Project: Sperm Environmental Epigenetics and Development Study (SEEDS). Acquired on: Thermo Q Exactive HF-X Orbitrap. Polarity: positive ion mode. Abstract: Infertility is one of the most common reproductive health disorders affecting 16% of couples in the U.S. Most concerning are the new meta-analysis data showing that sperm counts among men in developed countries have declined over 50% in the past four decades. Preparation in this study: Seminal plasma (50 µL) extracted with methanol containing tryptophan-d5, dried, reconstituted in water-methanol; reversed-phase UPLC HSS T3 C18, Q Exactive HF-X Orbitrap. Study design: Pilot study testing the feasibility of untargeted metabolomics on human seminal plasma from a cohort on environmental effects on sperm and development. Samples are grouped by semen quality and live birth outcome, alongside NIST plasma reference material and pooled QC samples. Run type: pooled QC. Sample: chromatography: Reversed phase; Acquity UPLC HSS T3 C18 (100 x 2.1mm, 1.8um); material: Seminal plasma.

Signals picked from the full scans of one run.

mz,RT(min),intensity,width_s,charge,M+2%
308.1580,5.91,1.4e6,9,-,-
285.1209,5.93,2.0e7,26,1,-
481.7522,5.93,6.9e6,8,-,-
665.3382,5.93,2.1e6,4,-,-
665.1370,5.93,1.2e6,4,-,-
656.5923,5.93,1.0e6,6,-,-
320.1366,5.96,1.6e7,4,-,-
675.7414,5.96,1.1e6,16,-,-
452.2106,5.98,2.7e7,5,-,-
452.4613,5.98,2.6e7,5,-,-
533.2864,5.98,1.5e7,6,-,-
628.3318,5.98,1.5e7,6,-,-
533.0357,5.98,1.4e7,6,2,-
628.0810,5.98,1.1e7,6,2,-
502.8667,5.98,9.6e6,7,-,-
503.0674,5.98,6.4e6,7,-,-
502.6661,5.98,6.2e6,6,-,-
628.8332,5.98,5.3e6,7,-,-
710.7131,5.98,4.8e6,4,-,-
503.2679,5.98,3.0e6,9,-,-
675.3411,5.98,2.5e6,11,-,-
837.4408,5.98,2.3e6,9,3,-
675.5420,5.98,2.0e6,6,-,-
263.1305,5.98,1.9e6,27,-,-
120.0809,6.03,2.6e7,12,-,-
132.9584,6.03,1.3e7,33,1,-
655.9908,6.03,9.7e6,6,-,-
492.2448,6.03,5.2e6,5,-,-
140.0683,6.03,3.8e6,12,-,-
115.0755,6.03,1.2e6,6,-,-
122.9750,6.03,9.6e5,27,-,-
569.8102,6.06,2.0e6,4,-,-
103.0543,6.06,2.0e6,29,-,-
569.5599,6.06,1.6e6,8,-,-
435.8939,6.08,1.3e6,10,-,-
120.0808,6.10,2.7e7,17,1,-
116.0707,6.10,1.4e7,32,1,-
624.3136,6.10,3.0e6,6,-,-
264.1362,6.10,2.3e6,27,-,-
136.0758,6.10,1.4e6,4,-,-
191.0679,6.10,1.0e6,18,-,-
91.0543,6.10,9.1e5,35,-,-
557.8782,6.15,1.6e7,5,-,-
558.0789,6.15,1.2e7,5,-,-
719.3940,6.15,9.9e6,6,3,-
540.5494,6.15,7.6e6,7,-,-
75.5475,6.15,3.0e6,5,-,-
436.2306,6.15,9.3e5,10,-,-
263.1455,6.20,2.0e6,20,-,-
307.1028,6.20,9.8e5,30,-,-
750.5784,6.23,3.5e6,5,-,-
260.2170,6.23,3.4e6,8,-,-
324.1780,6.23,3.1e6,6,-,-
265.1046,6.23,9.5e5,9,-,-
618.3180,6.26,1.2e7,6,-,-
134.9965,6.26,1.0e7,11,-,-
551.8730,6.28,1.0e7,9,-,-
662.0946,6.31,2.3e7,5,-,-
132.9583,6.31,1.3e7,16,-,-
166.9850,6.31,8.2e6,62,-,-
261.2249,6.31,4.8e6,6,2,-
692.7479,6.31,4.3e6,5,-,-
692.9480,6.31,4.3e6,9,-,-
193.0836,6.31,4.0e6,17,1,-
693.1486,6.31,3.4e6,9,-,-
692.5472,6.31,1.6e6,6,-,-
865.9337,6.31,1.3e6,8,-,-
865.6839,6.31,1.2e6,5,-,-
122.9750,6.31,9.8e5,13,-,-
583.2965,6.36,2.7e7,8,2,-
770.8894,6.36,3.0e6,9,-,-
770.7221,6.36,2.1e6,9,3,-
771.2237,6.36,1.6e6,6,-,-
712.7744,6.36,1.3e6,11,-,-
925.0666,6.36,1.3e6,13,-,-
540.0437,6.36,1.2e6,9,-,-
924.8663,6.36,1.2e6,11,-,-
135.0441,6.36,1.0e6,17,-,-
924.6659,6.36,1.0e6,11,-,-
712.5734,6.36,9.5e5,14,-,-
577.2886,6.39,8.4e6,6,-,-
603.4744,6.39,9.2e5,6,-,-
723.5564,6.41,1.2e7,5,-,-
867.6803,6.41,4.2e6,6,-,-
209.0785,6.41,1.2e6,11,-,-
713.1737,6.41,1.0e6,30,-,-
603.3067,6.41,9.6e5,6,-,-
342.1715,6.44,1.4e7,5,-,-
511.9903,6.44,5.2e6,6,-,-
171.0992,6.44,4.0e6,17,-,-
681.6493,6.44,2.7e6,6,-,-
173.0289,6.46,1.9e7,134,-,-
139.0730,6.46,1.9e7,25,-,-
134.9965,6.46,1.1e7,17,-,-
140.0683,6.46,4.2e6,50,-,-
260.1855,6.46,4.0e6,8,-,-
486.2765,6.46,3.1e6,5,-,-
83.0216,6.46,1.7e6,38,-,-
482.2774,6.46,1.4e6,6,-,-
650.9974,6.49,6.3e6,6,-,-
651.3315,6.49,2.7e6,6,-,-
636.3025,6.49,1.9e6,5,2,-
621.7196,6.54,2.5e7,5,-,-
710.3548,6.54,2.7e6,8,-,-
710.1543,6.54,2.5e6,8,-,-
710.5550,6.54,1.5e6,8,-,-
709.9538,6.54,1.2e6,5,1,-
710.7541,6.54,1.2e6,14,-,-
887.4413,6.54,1.0e6,10,-,-
712.9731,6.54,9.5e5,27,-,-
698.3542,6.57,2.7e6,6,-,-
698.5548,6.57,2.2e6,6,-,-
698.1538,6.57,2.0e6,6,-,-
302.1961,6.57,1.8e6,5,-,-
363.7163,6.57,9.8e5,6,-,-
597.8355,6.60,1.2e7,5,-,-
597.5848,6.60,9.8e6,5,-,-
166.9850,6.62,9.1e6,6,-,-
125.0390,6.62,4.5e6,368,-,-
656.3132,6.65,2.3e7,5,-,-
163.9767,6.65,1.8e7,46,-,-
243.1340,6.65,1.4e7,5,-,-
132.9584,6.65,1.3e7,14,1,-
165.0887,6.65,2.8e6,11,-,-
636.6540,6.65,2.7e6,5,3,-
569.2947,6.65,2.6e6,8,-,-
683.3513,6.68,2.3e7,5,2,-
547.0831,6.68,1.5e7,5,-,-
684.1033,6.68,1.4e7,5,-,-
546.8826,6.68,1.2e7,5,-,-
547.2836,6.68,1.1e7,5,-,-
73.0648,6.68,7.2e6,131,-,-
91.0390,6.68,7.1e6,714,-,-
547.4841,6.68,5.8e6,5,-,-
85.0285,6.68,3.3e6,6,-,-
637.0562,6.68,1.6e6,11,-,-
223.0941,6.68,1.4e6,6,-,-
118.1227,6.70,1.8e7,104,-,-
153.0339,6.70,1.3e6,237,-,-
620.9099,6.70,1.0e6,8,-,-
166.9850,6.73,8.7e6,6,-,-
612.5858,6.73,7.7e6,6,-,-
612.3351,6.73,5.8e6,9,2,-
805.4013,6.73,2.8e6,5,-,-
805.2007,6.73,2.5e6,5,-,-
805.6018,6.73,2.4e6,5,-,-
613.0871,6.73,2.3e6,6,-,-
215.1255,6.73,1.9e6,9,-,-
671.3355,6.73,1.5e6,5,-,-
486.2767,6.75,5.0e6,5,-,-
486.0259,6.75,4.5e6,5,-,-
120.0809,6.78,7.9e6,6,-,-
715.7609,6.78,4.2e6,8,-,-
716.1620,6.78,2.7e6,8,-,-
715.9612,6.81,4.7e6,10,-,-
776.6424,6.81,2.6e6,8,2,-
776.8928,6.81,2.6e6,8,-,-
715.5605,6.81,2.3e6,6,-,-
621.5144,6.81,1.9e6,10,-,-
716.3621,6.81,1.7e6,10,-,-
758.8701,6.81,1.6e6,5,-,-
621.7149,6.81,1.5e6,13,-,-
894.6998,6.81,1.4e6,11,-,-
149.0108,6.81,1.2e6,8,-,-
894.4499,6.81,1.1e6,6,2,-
490.2914,6.81,1.1e6,10,-,-
776.7900,6.83,2.8e7,6,-,-
776.5895,6.83,2.7e7,6,1,-
647.3257,6.83,2.3e7,8,3,-
776.9905,6.83,2.2e7,6,-,-
647.4927,6.83,2.2e7,8,-,-
554.9943,6.83,1.4e7,5,-,-
555.1376,6.83,1.4e7,5,-,-
776.3895,6.83,1.3e7,6,1,-
777.1909,6.83,1.2e7,8,-,-
555.2807,6.83,1.2e7,6,-,-
647.8269,6.83,1.1e7,5,-,-
647.1586,6.83,9.8e6,5,1,-
554.8512,6.83,6.3e6,5,-,-
555.4241,6.83,5.9e6,5,-,-
485.7459,6.83,3.2e6,5,-,-
485.8711,6.83,3.1e6,5,-,-
555.5674,6.83,2.0e6,5,-,-
970.7365,6.83,1.6e6,5,-,-
485.6206,6.83,1.4e6,5,-,-
173.0289,6.86,2.2e7,19,-,-
166.9849,6.86,9.5e6,6,-,-
339.1777,6.86,9.5e6,6,-,-
486.7803,6.86,4.7e6,11,-,-
479.3117,6.86,3.2e6,8,1,-
487.0309,6.86,2.5e6,8,-,-
688.0836,6.89,5.0e6,6,2,-
687.8329,6.89,2.6e6,6,-,-
279.1590,6.89,1.3e6,8,-,-
196.0030,6.91,1.3e7,100,-,-
705.8611,6.91,1.1e7,5,-,-
740.6256,6.91,1.0e6,8,-,-
215.1254,6.94,5.2e6,6,-,-
394.2587,6.97,2.4e7,6,-,-
691.1107,6.97,1.5e7,5,-,-
